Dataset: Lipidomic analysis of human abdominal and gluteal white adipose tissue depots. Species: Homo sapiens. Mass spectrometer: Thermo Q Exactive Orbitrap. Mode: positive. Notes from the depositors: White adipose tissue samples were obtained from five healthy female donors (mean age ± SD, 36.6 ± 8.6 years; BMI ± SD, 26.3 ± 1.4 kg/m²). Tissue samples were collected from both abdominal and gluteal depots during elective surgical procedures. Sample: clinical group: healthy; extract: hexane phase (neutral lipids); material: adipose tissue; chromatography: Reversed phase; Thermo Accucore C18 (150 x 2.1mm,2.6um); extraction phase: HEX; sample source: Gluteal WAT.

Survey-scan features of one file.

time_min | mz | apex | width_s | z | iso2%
1.48 | 262.8884 | 1.1e5 | 267 | - | -
1.48 | 284.8501 | 1.1e5 | 101 | - | -
1.48 | 295.8839 | 9.5e4 | 224 | - | -
1.48 | 373.2758 | 9.0e4 | 21 | - | -
1.48 | 861.5991 | 8.3e4 | 171 | - | -
1.48 | 361.1997 | 7.8e4 | 13 | - | -
1.48 | 368.8228 | 7.6e4 | 152 | - | -
1.48 | 408.8517 | 7.0e4 | 104 | - | -
1.48 | 466.3641 | 6.3e4 | 91 | - | -
1.48 | 306.2430 | 5.5e4 | 85 | - | -
1.48 | 711.5975 | 5.5e4 | 51 | - | -
1.48 | 652.4127 | 5.1e4 | 77 | - | -
1.48 | 906.7758 | 4.1e4 | 80 | - | -
1.48 | 404.8397 | 4.1e4 | 43 | - | -
1.48 | 684.5759 | 4.1e4 | 82 | - | -
1.48 | 572.4889 | 3.8e4 | 35 | - | -
1.48 | 297.8981 | 3.2e4 | 35 | - | -
1.52 | 337.2012 | 3.8e5 | 11 | - | -
1.52 | 339.2171 | 3.1e5 | 13 | - | -
1.52 | 379.8565 | 8.0e4 | 182 | - | -
1.52 | 284.9083 | 7.4e4 | 128 | - | -
1.52 | 340.8640 | 5.7e4 | 85 | - | -
1.52 | 779.6595 | 4.7e4 | 115 | - | -
1.52 | 294.8676 | 4.4e4 | 61 | - | -
1.52 | 266.1733 | 4.3e4 | 29 | - | -
1.52 | 425.8416 | 4.2e4 | 37 | - | -
1.52 | 476.8393 | 3.9e4 | 48 | - | -
1.52 | 904.7620 | 3.9e4 | 37 | - | -
1.52 | 793.6758 | 3.5e4 | 24 | - | -
1.56 | 293.1753 | 1.1e6 | 11 | 1 | -
1.56 | 312.2538 | 6.1e5 | 13 | 1 | -
1.56 | 338.2329 | 3.5e5 | 11 | - | -
1.56 | 385.8126 | 5.3e4 | 128 | - | -
1.56 | 862.7860 | 5.1e4 | 163 | - | -
1.56 | 836.7350 | 3.8e4 | 59 | - | -
1.61 | 313.1439 | 1.2e6 | 11 | 1 | -
1.61 | 358.2017 | 1.1e6 | 11 | 1 | -
1.61 | 335.1258 | 1.0e6 | 11 | 1 | -
1.61 | 351.0998 | 6.1e5 | 11 | - | -
1.61 | 329.2327 | 1.2e5 | 19 | - | -
